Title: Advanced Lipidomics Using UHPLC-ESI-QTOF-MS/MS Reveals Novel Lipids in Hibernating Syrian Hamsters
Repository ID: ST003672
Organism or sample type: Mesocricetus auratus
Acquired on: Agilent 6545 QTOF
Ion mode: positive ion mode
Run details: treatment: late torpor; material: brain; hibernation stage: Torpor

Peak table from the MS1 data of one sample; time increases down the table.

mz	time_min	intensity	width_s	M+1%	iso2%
683.236	4.68	1.5e3	5	-	-
776.506	4.68	1.3e3	20	-	-
236.128	4.68	1.1e3	108	-	-
804.582	4.68	8.4e2	13	-	-
786.528	4.70	3.8e3	24	48	-
704.493	4.70	1.2e3	5	-	-
810.525	4.70	1.2e3	4	-	-
846.597	4.70	1.0e3	6	-	-
689.499	4.70	1.0e3	24	-	-
523.400	4.71	2.7e3	6	41	-
684.560	4.71	2.1e3	7	-	-
545.381	4.71	1.6e3	4	-	-
163.968	4.71	1.1e3	89	-	-
975.666	4.73	2.7e3	4	63	-
934.639	4.73	1.8e3	5	50	-
285.334	4.73	7.9e2	113	-	-
740.538	4.73	7.7e2	17	-	-
731.507	4.75	1.3e3	42	-	-
747.502	4.75	1.3e3	6	-	-
755.576	4.75	8.0e2	45	-	-
441.334	4.76	4.8e3	6	-	-
443.348	4.76	2.8e3	7	-	-
756.554	4.76	2.5e3	7	54	-
477.403	4.76	1.7e3	6	-	-
824.520	4.76	1.6e3	31	-	-
822.560	4.76	1.2e3	12	63	-
738.526	4.76	1.1e3	13	-	-
797.513	4.76	1.1e3	14	-	-
779.556	4.78	5.3e3	13	51	-
385.346	4.78	3.6e3	10	41	-
640.535	4.78	2.2e3	8	38	-
419.353	4.78	1.4e3	6	-	-
743.483	4.78	1.0e3	14	-	-
701.563	4.78	7.4e2	15	-	-
367.335	4.80	5.3e3	12	26	-
575.502	4.80	3.0e3	13	44	-
704.519	4.80	3.0e3	9	40	-
802.524	4.80	2.3e3	25	39	-
727.487	4.80	1.2e3	9	-	-
612.163	4.81	4.4e3	8	59	42
820.546	4.81	1.1e3	6	-	-
400.347	4.81	8.8e2	40	-	-
441.297	4.81	8.7e2	50	-	-
752.488	4.81	7.6e2	4	-	-
178.126	4.83	1.1e3	26	-	-
463.316	4.83	8.7e2	161	-	-
596.509	4.85	2.5e3	8	45	-
805.570	4.85	2.1e3	12	-	-
723.549	4.85	1.4e3	16	64	-
411.321	4.85	1.2e3	5	-	-
789.574	4.86	5.2e3	8	-	-
419.315	4.86	4.0e3	53	-	-
384.339	4.86	2.7e3	5	-	-
730.536	4.86	1.8e3	9	-	-
834.530	4.86	1.2e3	20	57	-
778.504	4.86	9.5e2	25	-	-
753.502	4.86	8.1e2	7	-	-
761.544	4.88	5.5e3	8	60	-
703.491	4.88	3.4e3	17	-	-
477.368	4.88	3.3e3	47	40	-
783.571	4.88	2.1e3	33	60	-
850.523	4.88	1.3e3	20	-	-
836.540	4.88	9.9e2	35	-	-
287.208	4.88	9.3e2	147	-	-
732.546	4.88	9.0e2	52	-	-
309.227	4.88	8.5e2	171	-	-
707.555	4.88	8.0e2	42	-	-
731.550	4.88	7.5e2	24	-	-
555.401	4.90	3.9e3	6	33	-
415.320	4.90	2.6e3	6	-	-
781.558	4.90	2.5e3	21	68	-
838.556	4.90	2.2e3	20	46	-
433.331	4.90	1.2e3	13	-	-
718.536	4.90	1.2e3	5	-	-
457.407	4.90	7.6e2	43	-	-
716.547	4.91	7.6e2	37	-	-
552.483	4.93	2.7e3	6	36	-
214.253	4.93	9.5e2	297	-	-
851.526	4.93	8.2e2	11	-	-
569.453	4.93	7.6e2	13	-	-
819.593	4.95	5.3e3	12	-	-
835.635	4.95	4.0e3	6	34	-
787.558	4.95	2.5e3	10	-	-
856.560	4.95	1.3e3	10	51	-
740.526	4.95	9.6e2	6	-	-
129.109	4.95	8.0e2	15	-	-
420.319	4.96	1.2e3	53	-	-
580.433	4.96	8.8e2	4	-	-
1086.046	4.98	2.7e3	5	111	-
1108.029	4.98	2.3e3	5	120	-
729.502	4.98	1.9e3	18	73	-
1097.037	4.98	1.8e3	5	113	-
1119.019	4.98	1.7e3	5	109	-
796.513	4.98	1.7e3	19	-	-
396.395	4.98	1.5e3	4	-	-
717.510	5.00	1.4e3	17	49	-
1130.011	5.00	1.3e3	5	89	-
1140.998	5.00	1.0e3	8	126	-
152.107	5.00	9.5e2	45	-	-
508.457	5.01	3.2e3	7	37	-
840.568	5.01	2.0e3	13	47	-
794.531	5.01	1.2e3	7	-	-
703.525	5.01	8.7e2	7	-	-
531.414	5.01	8.1e2	7	-	-
745.578	5.01	7.6e2	8	-	-
657.235	5.03	6.0e3	7	29	-
602.512	5.03	3.1e3	9	43	-
824.576	5.03	2.8e3	7	54	-
860.649	5.03	1.3e3	7	51	-
384.338	5.03	1.2e3	6	-	-
805.590	5.03	1.0e3	14	-	-
876.634	5.03	8.5e2	11	-	-
1472.845	5.03	8.1e2	4	-	-
699.549	5.03	7.5e2	48	-	-
1098.014	5.05	4.9e3	5	114	-
1076.032	5.05	4.9e3	6	117	-
1109.007	5.05	4.0e3	5	100	-
618.507	5.05	3.7e3	9	-	-
1119.997	5.05	3.2e3	5	118	-
138.128	5.05	2.1e3	185	-	-
1494.827	5.05	1.3e3	6	90	-
1131.488	5.05	1.2e3	5	-	-
1213.967	5.05	1.1e3	4	73	-
769.591	5.05	1.1e3	37	-	-
753.595	5.05	9.5e2	29	-	-
520.472	5.05	9.1e2	4	-	-
562.519	5.06	2.7e3	9	49	-
488.395	5.08	1.3e3	40	-	-
298.347	5.08	1.3e3	95	-	-
544.509	5.08	1.1e3	8	-	-
506.457	5.08	1.0e3	9	-	-
423.339	5.10	3.0e3	14	-	-
399.349	5.10	1.3e3	47	-	-
481.399	5.10	1.1e3	7	-	-
786.536	5.10	1.0e3	7	-	-
491.384	5.10	8.8e2	50	-	-
385.346	5.11	6.0e3	6	28	20
464.431	5.11	2.7e3	7	33	-
425.337	5.11	1.2e3	5	-	-
829.570	5.11	1.2e3	4	-	-
425.303	5.11	1.1e3	5	-	-
742.541	5.11	1.1e3	9	55	-
783.531	5.11	9.5e2	7	61	-
822.596	5.11	9.0e2	15	-	-
415.321	5.11	7.9e2	5	-	-
619.514	5.13	3.8e3	11	34	-
583.445	5.13	1.3e3	6	-	-
835.587	5.13	1.0e3	9	-	-
813.572	5.13	9.5e2	8	-	-
853.626	5.13	8.6e2	8	-	-
621.484	5.16	4.0e3	5	42	-
578.514	5.16	2.8e3	12	37	-
780.517	5.18	8.6e2	40	64	-
876.643	5.18	8.6e2	14	61	-
398.232	5.18	7.6e2	60	-	-
896.559	5.20	2.1e3	15	53	-
758.568	5.20	2.0e3	7	47	-
880.565	5.20	1.5e3	8	52	-
833.618	5.20	1.5e3	28	-	-
811.558	5.20	1.3e3	6	60	-
820.541	5.20	9.2e2	8	51	-
521.431	5.21	9.7e2	7	-	-
300.289	5.21	8.0e2	11	-	-
832.534	5.21	7.7e2	14	-	-
420.404	5.23	1.6e3	13	43	-
461.431	5.23	1.4e3	10	41	-
824.659	5.25	8.1e2	5	-	-
750.528	5.26	1.8e3	8	50	-
822.557	5.26	1.2e3	30	56	-
681.541	5.26	7.8e2	25	-	-
716.521	5.28	1.4e3	9	-	-
796.546	5.30	4.3e3	16	58	-
832.616	5.30	3.1e3	25	-	-
789.559	5.30	1.0e3	8	-	-
756.517	5.30	9.4e2	25	-	-
162.113	5.30	8.9e2	260	-	-
804.537	5.31	1.7e3	23	51	-
734.533	5.31	1.2e3	11	-	-
790.585	5.33	2.1e3	36	-	-
716.228	5.35	2.2e3	5	49	55
757.255	5.35	1.8e3	5	58	52
962.482	5.36	8.8e2	5	123	-
940.501	5.36	8.4e2	6	102	-
973.472	5.38	9.8e2	4	91	-
760.549	5.40	2.9e3	14	-	-
742.539	5.40	1.9e3	10	52	-
732.519	5.40	1.6e3	19	-	-
640.195	5.40	1.3e3	6	57	50
984.461	5.40	9.9e2	6	78	-
786.595	5.40	8.1e2	5	-	-
767.578	5.41	2.2e3	11	46	-
764.559	5.41	1.1e3	9	-	-
835.596	5.41	7.6e2	11	-	-
801.582	5.43	3.7e3	17	-	-
919.494	5.43	2.6e3	10	89	-
631.483	5.43	2.4e3	5	35	-
930.485	5.43	2.2e3	10	84	-
816.574	5.45	2.0e3	7	50	-
846.586	5.45	1.4e3	24	-	-
753.594	5.45	8.0e2	14	-	-
891.277	5.46	6.0e3	5	87	71
850.250	5.46	5.3e3	5	75	63
762.600	5.46	4.8e3	7	46	14
636.567	5.46	3.7e3	6	44	-
763.560	5.46	2.1e3	10	-	-
705.508	5.46	9.9e2	7	54	-
578.514	5.46	7.9e2	4	-	-
165.965	5.46	7.4e2	57	-	-
657.500	5.48	2.0e3	6	-	-
658.510	5.48	1.6e3	276	-	-
573.463	5.48	1.0e3	101	-	-
733.522	5.48	9.8e2	14	-	-
726.545	5.50	1.4e3	7	-	-
847.588	5.50	8.5e2	24	-	-
866.589	5.50	7.9e2	10	79	-
963.458	5.51	4.8e3	11	92	-
758.533	5.51	2.2e3	14	44	-
806.595	5.51	2.1e3	19	75	35
744.554	5.51	1.9e3	9	50	-
791.590	5.51	1.8e3	8	-	-
1151.906	5.51	7.4e2	8	-	-
1181.751	5.53	6.3e3	6	62	24
952.466	5.53	5.7e3	10	108	-
1203.732	5.53	4.7e3	6	71	28
974.448	5.53	2.2e3	6	110	-
728.600	5.53	1.7e3	6	-	-
1057.429	5.53	1.6e3	11	102	-
400.334	5.53	1.5e3	5	-	-
846.620	5.53	1.3e3	24	66	43
274.093	5.53	1.2e3	6	-	-
715.511	5.53	1.1e3	22	-	-
1046.438	5.53	1.1e3	6	104	-
178.125	5.53	1.0e3	40	-	-
1163.739	5.53	8.7e2	6	-	-
292.103	5.53	8.3e2	6	-	-
1384.830	5.53	7.9e2	5	-	-
710.558	5.53	7.6e2	20	-	-
878.650	5.53	7.4e2	21	-	-
399.325	5.55	4.0e3	6	-	-
751.582	5.55	2.5e3	22	49	-
789.576	5.55	1.7e3	11	-	-
457.380	5.55	1.6e3	5	44	-
735.584	5.55	1.3e3	10	59	-
447.347	5.56	3.7e3	38	-	-
686.182	5.56	3.6e3	7	55	47
505.397	5.58	4.8e3	43	40	-
700.569	5.58	1.6e3	4	49	-
788.612	5.58	9.5e2	16	50	-
762.564	5.58	8.6e2	5	-	-
830.626	5.60	2.2e3	12	-	-
509.430	5.60	2.0e3	6	32	-
469.328	5.60	8.9e2	49	-	-
842.590	5.63	2.5e3	10	56	-
826.593	5.65	2.0e3	24	46	-
440.408	5.66	1.4e3	7	-	-
732.516	5.66	7.8e2	6	-	-
760.583	5.68	2.0e3	15	68	-
448.350	5.68	1.3e3	38	-	-
1494.826	5.68	9.2e2	5	91	-
786.596	5.68	7.7e2	14	57	-
733.570	5.70	1.4e3	12	71	-
737.501	5.70	1.4e3	10	-	-
806.535	5.70	1.4e3	17	-	-
738.504	5.70	1.1e3	8	47	-
385.346	5.71	4.8e3	7	38	-
435.378	5.71	8.5e2	106	-	-
223.116	5.73	3.2e3	175	-	-
824.576	5.73	1.7e3	11	76	-
105.029	5.73	1.4e3	113	-	-
428.379	5.73	7.3e2	65	-	-
788.579	5.75	1.2e3	45	-	-
807.539	5.75	8.2e2	16	52	-
485.432	5.76	2.4e3	9	41	-
766.537	5.76	2.4e3	9	57	25
427.381	5.76	1.2e3	20	-	-
1100.062	5.76	1.0e3	7	124	-
1122.044	5.76	9.5e2	6	107	-
820.551	5.76	8.0e2	5	-	-
1111.052	5.76	7.8e2	6	118	-
726.587	5.78	1.4e3	7	61	-
712.536	5.78	1.0e3	9	-	-
831.629	5.78	1.0e3	14	-	-
130.086	5.78	8.8e2	75	-	-
430.387	5.80	3.9e3	31	-	-
726.545	5.80	1.9e3	8	46	-
517.447	5.80	1.1e3	6	-	-
469.365	5.80	9.2e2	5	-	-
641.544	5.80	8.7e2	34	54	-
828.608	5.81	1.1e3	24	61	-
164.925	5.81	9.4e2	94	-	-
744.554	5.83	1.4e3	10	50	-
384.361	5.83	9.2e2	78	-	-
425.339	5.83	9.1e2	13	-	-
788.612	5.83	7.7e2	10	-	-
399.353	5.83	7.5e2	30	-	-
782.532	5.85	2.6e3	8	49	23
657.234	5.85	2.0e3	10	27	-
1101.040	5.85	1.6e3	6	121	-
1090.047	5.85	1.2e3	7	102	-
623.503	5.85	1.2e3	6	-	-
1123.021	5.85	1.1e3	6	118	-
1134.013	5.85	1.1e3	6	87	-
1079.056	5.86	1.8e3	6	118	-
1112.030	5.86	1.2e3	7	111	-
615.501	5.86	1.0e3	5	46	-
638.583	5.88	4.0e3	7	39	14
580.529	5.88	1.0e3	7	-	-
840.655	5.88	9.6e2	12	57	-
562.566	5.88	9.5e2	31	-	-
170.998	5.88	7.5e2	105	-	-
880.648	5.90	3.9e3	12	51	18
698.521	5.90	1.6e3	8	64	-
612.556	5.90	1.3e3	27	50	-
157.140	5.90	7.7e2	77	-	-
581.530	5.90	7.4e2	9	-	-
731.555	5.91	1.7e3	9	-	-
860.601	5.91	1.0e3	22	66	-
675.543	5.93	6.2e3	6	43	14
639.530	5.93	8.4e2	15	-	-
517.429	5.93	8.2e2	33	-	-
697.524	5.93	7.5e2	7	-	-
682.607	5.96	7.7e2	14	51	-
761.584	5.96	7.5e2	13	-	-
742.538	5.98	1.4e3	12	-	-
678.506	6.00	1.3e3	7	46	-
254.138	6.01	7.7e2	159	-	-
599.503	6.03	5.7e3	6	41	14
881.515	6.03	2.3e3	6	58	-
859.533	6.03	2.1e3	6	48	-
903.497	6.03	1.3e3	5	56	-
824.658	6.03	8.1e2	16	76	-
845.673	6.05	1.8e3	13	55	22
129.109	6.05	7.9e2	73	-	-
566.525	6.06	1.1e3	6	-	-
549.488	6.08	1.3e3	9	51	-
798.562	6.11	2.5e3	13	45	-
553.389	6.11	1.1e3	27	-	-
710.559	6.11	7.6e2	12	-	-
516.426	6.13	1.9e3	30	-	-
664.597	6.13	7.8e2	5	-	-
701.558	6.15	3.4e3	7	-	-
718.537	6.15	9.0e2	8	66	-
273.185	6.15	7.7e2	67	-	-
557.450	6.16	2.1e3	36	-	-
751.581	6.16	1.3e3	12	49	-
834.626	6.16	9.7e2	14	-	-
1590.843	6.18	1.6e3	6	98	35
532.411	6.18	1.3e3	31	-	-
704.522	6.18	1.2e3	16	46	-
750.567	6.18	8.9e2	7	-	-
682.525	6.18	7.9e2	5	-	-
1568.863	6.20	5.8e3	6	83	44
1546.881	6.20	5.2e3	6	95	49
864.653	6.20	3.5e3	6	55	14
900.892	6.20	1.9e3	7	81	-
900.723	6.20	1.7e3	7	54	-
1181.751	6.20	1.3e3	8	65	-
889.901	6.20	9.1e2	7	89	-
366.139	6.20	8.3e2	6	-	-
866.905	6.20	7.6e2	7	-	-
994.865	6.20	7.6e2	6	100	-
605.455	6.21	4.7e3	22	35	-
830.625	6.21	2.0e3	8	52	-
831.276	6.21	1.2e3	4	64	52
806.919	6.21	8.0e2	8	78	-
558.449	6.21	8.0e2	16	-	-
531.408	6.23	3.8e3	28	-	-
790.247	6.23	1.3e3	5	66	64
178.125	6.23	1.0e3	62	-	-
808.513	6.25	1.7e3	17	53	24
564.429	6.26	2.2e3	26	-	-
965.295	6.30	2.7e3	7	97	87
924.269	6.30	2.2e3	7	-	-
925.270	6.30	2.2e3	7	93	45
400.292	6.30	7.5e2	124	-	-
441.384	6.31	3.8e3	6	31	-
808.664	6.31	7.4e2	7	56	-
766.539	6.33	1.4e3	13	50	-
744.554	6.33	1.1e3	15	65	-
848.648	6.33	8.7e2	13	50	-
760.550	6.35	1.6e3	13	-	-
165.055	6.35	1.1e3	61	-	-
862.636	6.36	1.1e3	11	56	-
699.551	6.36	1.1e3	30	-	-
808.547	6.36	9.0e2	4	64	-
766.579	6.38	4.9e3	6	51	13
868.518	6.38	3.5e3	6	41	19
840.655	6.38	1.6e3	7	50	-
148.954	6.38	1.1e3	144	-	-
950.520	6.38	1.1e3	6	-	-
898.708	6.38	1.0e3	8	66	-
569.384	6.38	9.5e2	27	42	-
565.432	6.38	8.0e2	26	-	-
689.541	6.38	7.8e2	8	51	-
198.993	6.40	1.1e3	63	-	-
761.553	6.40	1.0e3	13	-	-
829.614	6.40	7.8e2	12	-	-
721.585	6.43	5.0e3	7	36	10
164.128	6.43	1.6e3	175	-	-
743.566	6.43	7.4e2	7	-	-
